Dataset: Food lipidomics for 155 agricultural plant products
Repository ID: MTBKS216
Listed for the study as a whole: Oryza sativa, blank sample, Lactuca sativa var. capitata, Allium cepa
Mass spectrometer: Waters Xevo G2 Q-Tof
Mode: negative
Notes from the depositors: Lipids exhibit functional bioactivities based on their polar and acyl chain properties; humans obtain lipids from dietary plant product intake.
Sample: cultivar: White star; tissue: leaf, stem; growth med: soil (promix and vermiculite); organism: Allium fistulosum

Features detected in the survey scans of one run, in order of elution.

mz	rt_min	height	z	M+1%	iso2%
180.840	13.50	7.2e2	-	-	-
234.764	13.50	6.5e2	-	-	-
160.845	13.51	2.2e2	-	-	-
324.719	13.51	2.1e2	-	-	-
168.907	13.51	3.7e2	-	-	-
256.953	13.52	4.8e2	-	-	-
341.048	13.52	2.3e2	-	-	-
166.909	13.52	4.6e2	-	-	-
228.976	13.52	2.8e2	-	-	-
232.766	13.53	5.2e2	-	-	-
183.022	13.53	3.0e2	-	-	-
230.768	13.53	3.5e2	-	-	-
184.919	13.55	3.8e2	-	-	-
276.740	13.55	3.9e2	-	-	-
230.979	13.56	3.6e2	-	-	-
187.862	13.56	2.5e2	-	-	-
232.764	13.57	4.3e2	-	-	-
168.911	13.57	1.9e2	-	-	-
228.979	13.57	2.5e2	-	-	-
162.841	13.57	2.4e2	-	-	-
274.739	13.58	5.2e2	-	-	-
341.049	13.59	2.3e2	-	-	-
234.761	13.60	6.4e2	-	-	-
221.843	13.60	2.3e2	-	-	-
320.721	13.60	2.9e2	-	-	-
189.861	13.60	2.6e2	-	-	-
671.466	13.61	2.3e2	-	-	-
162.841	13.61	2.3e2	-	-	-
219.850	13.62	4.4e2	-	-	-
123.058	13.62	2.9e2	-	-	-
160.840	13.62	4.2e2	-	-	-
137.012	13.62	3.4e2	-	-	-
174.954	13.62	2.8e2	-	-	-
136.864	13.63	5.0e2	-	-	-
232.765	13.63	4.7e2	-	-	-
212.892	13.63	2.0e2	-	-	-
203.940	13.63	2.0e2	-	-	-
129.934	13.63	2.0e2	-	-	-
178.977	13.64	2.6e2	-	-	-
162.836	13.65	3.4e2	-	-	-
320.716	13.65	4.4e2	-	-	-
168.906	13.65	3.0e2	-	-	-
276.743	13.67	3.3e2	-	-	-
228.981	13.67	2.8e2	-	-	-
184.919	13.67	2.6e2	-	-	-
278.821	13.67	3.1e2	-	-	-
322.716	13.67	2.7e2	-	-	-
174.958	13.67	4.0e2	-	-	-
256.954	13.67	2.2e2	-	-	-
320.720	13.68	3.0e2	-	-	-
695.459	13.68	2.2e2	-	-	-
219.848	13.68	3.5e2	-	-	-
278.738	13.69	4.6e2	-	-	-
341.047	13.69	3.0e2	-	-	-
230.770	13.69	1.9e2	-	-	-
212.894	13.70	3.0e2	-	-	-
206.975	13.70	2.5e2	-	-	-
144.882	13.70	2.2e2	-	-	-
106.044	13.70	1.9e2	-	-	-
324.714	13.70	3.9e2	-	-	-
210.896	13.70	2.3e2	-	-	-
136.868	13.71	3.0e2	-	-	-
166.906	13.71	2.0e2	-	-	-
178.979	13.71	2.0e2	-	-	-
106.039	13.71	2.4e2	-	-	-
234.762	13.72	6.0e2	-	-	-
228.980	13.72	4.0e2	-	-	-
669.449	13.72	2.8e2	-	-	-
232.762	13.72	4.8e2	-	-	-
180.839	13.72	7.2e2	-	-	-
221.842	13.72	3.9e2	-	-	-
252.995	13.73	1.9e2	-	-	-
230.766	13.74	3.0e2	-	-	-
197.806	13.74	2.1e2	-	-	-
671.467	13.75	2.6e2	-	-	-
256.953	13.75	2.3e2	-	-	-
669.449	13.75	2.0e2	-	-	-
320.714	13.75	5.4e2	-	-	-
106.044	13.75	4.8e2	-	-	-
203.934	13.75	3.8e2	-	-	-
141.871	13.75	2.5e2	-	-	-
144.882	13.75	2.4e2	-	-	-
162.986	13.76	2.6e2	-	-	-
123.056	13.77	4.9e2	-	-	-
166.905	13.77	2.7e2	-	-	-
228.977	13.77	2.4e2	-	-	-
276.740	13.78	4.8e2	-	-	-
341.054	13.78	3.0e2	-	-	-
174.962	13.79	3.5e2	-	-	-
295.047	13.79	2.1e2	-	-	-
182.923	13.80	6.7e2	-	-	-
320.719	13.80	2.8e2	-	-	-
180.921	13.80	7.5e2	-	-	-
219.846	13.80	6.1e2	-	-	-
322.712	13.80	6.0e2	-	-	-
136.863	13.80	4.5e2	-	-	-
144.883	13.81	2.2e2	-	-	-
142.882	13.81	2.6e2	-	-	-
109.043	13.82	7.4e2	-	-	-
320.718	13.83	4.3e2	-	-	-
219.849	13.83	3.0e2	-	-	-
125.902	13.83	2.8e2	-	-	-
210.950	13.84	6.6e2	-	-	-
166.912	13.84	2.8e2	-	-	-
162.841	13.84	2.8e2	-	-	-
106.044	13.84	2.2e2	-	-	-
148.050	13.84	2.1e2	-	-	-
178.978	13.85	3.1e2	-	-	-
123.057	13.85	2.9e2	-	-	-
136.859	13.86	5.2e2	-	-	-
232.766	13.86	3.9e2	-	-	-
234.760	13.86	3.8e2	-	-	-
322.715	13.86	3.7e2	-	-	-
324.714	13.86	2.9e2	-	-	-
144.879	13.87	4.5e2	-	-	-
195.809	13.88	2.3e2	-	-	-
189.856	13.88	3.2e2	-	-	-
197.809	13.89	3.2e2	-	-	-
144.884	13.89	2.2e2	-	-	-
137.014	13.89	2.2e2	-	-	-
234.765	13.90	2.4e2	-	-	-
671.465	13.90	2.1e2	-	-	-
100.933	13.91	4.1e2	-	-	-
160.841	13.91	2.6e2	-	-	-
168.903	13.92	2.3e2	-	-	-
144.881	13.93	3.1e2	-	-	-
320.720	13.93	4.9e2	-	-	-
228.984	13.94	2.7e2	-	-	-
234.764	13.94	3.9e2	-	-	-
252.999	13.94	3.1e2	-	-	-
123.057	13.94	2.7e2	-	-	-
303.941	13.94	2.0e2	-	-	-
137.012	13.96	4.4e2	-	-	-
182.922	13.97	5.6e2	-	-	-
109.041	13.97	5.3e2	-	-	-
256.956	13.97	3.6e2	-	-	-
106.041	13.97	3.3e2	-	-	-
671.476	13.98	3.0e2	-	-	-
144.880	13.98	2.4e2	-	-	-
221.840	13.98	2.8e2	-	-	-
232.764	13.99	3.8e2	-	-	-
210.949	13.99	5.9e2	-	-	-
203.943	13.99	2.0e2	-	-	-
189.860	13.99	1.9e2	-	-	-
205.942	13.99	1.9e2	-	-	-
295.043	14.00	2.5e2	-	-	-
256.951	14.00	3.4e2	-	-	-
219.846	14.01	5.3e2	-	-	-
174.957	14.01	2.1e2	-	-	-
197.807	14.01	3.7e2	-	-	-
182.837	14.01	1.9e2	-	-	-
195.813	14.02	3.8e2	-	-	-
162.840	14.02	3.5e2	-	-	-
137.014	14.02	2.0e2	-	-	-
695.467	14.02	3.6e2	-	-	-
320.718	14.02	3.2e2	-	-	-
278.737	14.02	3.0e2	-	-	-
210.952	14.03	5.6e2	-	-	-
230.766	14.04	2.5e2	-	-	-
322.716	14.04	4.8e2	-	-	-
178.980	14.04	4.0e2	-	-	-
130.968	14.04	1.9e2	-	-	-
234.768	14.04	2.0e2	-	-	-
160.843	14.05	3.2e2	-	-	-
195.807	14.05	2.5e2	-	-	-
137.008	14.06	2.3e2	-	-	-
182.919	14.06	7.4e2	-	-	-
162.841	14.06	3.2e2	-	-	-
341.047	14.06	3.1e2	-	-	-
221.841	14.07	2.9e2	-	-	-
295.040	14.07	2.4e2	-	-	-
197.808	14.08	2.6e2	-	-	-
160.845	14.09	2.5e2	-	-	-
178.976	14.10	3.7e2	-	-	-
123.056	14.10	2.0e2	-	-	-
256.953	14.10	3.0e2	-	-	-
197.816	14.11	4.4e2	-	-	-
144.883	14.11	3.4e2	-	-	-
195.812	14.11	2.9e2	-	-	-
142.885	14.11	2.2e2	-	-	-
210.896	14.12	8.1e2	-	-	-
322.715	14.12	3.7e2	-	-	-
134.037	14.13	2.4e2	-	-	-
160.845	14.13	2.8e2	-	-	-
221.844	14.14	6.1e2	-	-	-
318.720	14.14	3.3e2	-	-	-
137.011	14.14	2.5e2	-	-	-
197.810	14.14	4.3e2	-	-	-
206.974	14.14	4.2e2	-	-	-
106.040	14.14	2.4e2	-	-	-
123.055	14.15	2.7e2	-	-	-
228.978	14.15	2.0e2	-	-	-
210.949	14.16	7.7e2	-	-	-
136.861	14.16	4.9e2	-	-	-
252.996	14.16	2.4e2	-	-	-
278.744	14.17	4.2e2	-	-	-
160.842	14.17	2.6e2	-	-	-
142.886	14.17	3.0e2	-	-	-
137.009	14.18	5.2e2	-	-	-
234.764	14.19	2.0e2	-	-	-
695.464	14.20	2.0e2	-	-	-
252.995	14.21	3.2e2	-	-	-
219.845	14.21	8.3e2	-	-	-
253.002	14.21	3.9e2	-	-	-
162.841	14.22	4.8e2	-	-	-
160.845	14.22	3.4e2	-	-	-
178.980	14.23	4.5e2	-	-	-
320.716	14.23	4.3e2	-	-	-
232.765	14.23	3.6e2	-	-	-
322.715	14.23	5.5e2	-	-	-
276.739	14.23	2.5e2	-	-	-
184.949	14.23	1.9e2	-	-	-
324.712	14.24	4.0e2	-	-	-
195.812	14.25	3.8e2	-	-	-
206.972	14.26	3.4e2	-	-	-
162.838	14.26	2.6e2	-	-	-
174.961	14.26	1.9e2	-	-	-
132.871	14.26	4.9e2	-	-	-
320.719	14.26	4.1e2	-	-	-
178.974	14.26	4.0e2	-	-	-
189.858	14.26	2.2e2	-	-	-
257.824	14.27	2.1e2	-	-	-
199.805	14.28	2.8e2	-	-	-
134.038	14.28	1.9e2	-	-	-
142.880	14.28	2.0e2	-	-	-
252.996	14.29	6.6e2	-	-	-
137.006	14.29	2.9e2	-	-	-
299.003	14.29	2.8e2	-	-	-
276.739	14.30	2.8e2	-	-	-
189.863	14.30	2.0e2	-	-	-
221.844	14.31	4.0e2	-	-	-
182.836	14.31	3.2e2	-	-	-
134.985	14.31	2.9e2	-	-	-
137.010	14.31	2.1e2	-	-	-
219.845	14.31	6.4e2	-	-	-
256.955	14.31	4.2e2	-	-	-
106.041	14.31	3.1e2	-	-	-
136.862	14.32	3.9e2	-	-	-
305.937	14.32	2.7e2	-	-	-
134.867	14.33	5.9e2	-	-	-
324.719	14.33	3.2e2	-	-	-
197.813	14.33	3.0e2	-	-	-
132.867	14.33	6.7e2	-	-	-
669.451	14.34	6.5e2	-	-	-
324.711	14.34	2.1e2	-	-	-
106.042	14.35	2.6e2	-	-	-
180.843	14.35	7.7e2	-	-	-
187.861	14.35	2.4e2	-	-	-
124.052	14.36	2.4e2	-	-	-
132.871	14.37	5.3e2	-	-	-
178.978	14.37	3.8e2	-	-	-
166.905	14.37	1.9e2	-	-	-
144.883	14.37	2.3e2	-	-	-
134.038	14.38	1.9e2	-	-	-
252.998	14.39	2.5e2	-	-	-
210.950	14.39	7.5e2	-	-	-
274.745	14.41	2.7e2	-	-	-
197.808	14.41	3.6e2	-	-	-
278.739	14.41	2.3e2	-	-	-
144.884	14.41	2.4e2	-	-	-
100.935	14.41	2.1e2	-	-	-
123.056	14.43	3.4e2	-	-	-
276.740	14.43	2.4e2	-	-	-
160.838	14.44	2.3e2	-	-	-
146.941	14.44	1.9e2	-	-	-
195.815	14.44	3.4e2	-	-	-
187.863	14.44	2.8e2	-	-	-
106.040	14.44	2.3e2	-	-	-
184.952	14.44	2.0e2	-	-	-
261.896	14.44	2.7e2	-	-	-
144.879	14.45	2.5e2	-	-	-
210.950	14.45	6.6e2	-	-	-
221.838	14.45	3.9e2	-	-	-
167.830	14.46	3.6e2	-	-	-
136.864	14.46	3.1e2	-	-	-
276.743	14.46	3.5e2	-	-	-
162.982	14.47	2.5e2	-	-	-
144.882	14.49	4.9e2	-	-	-
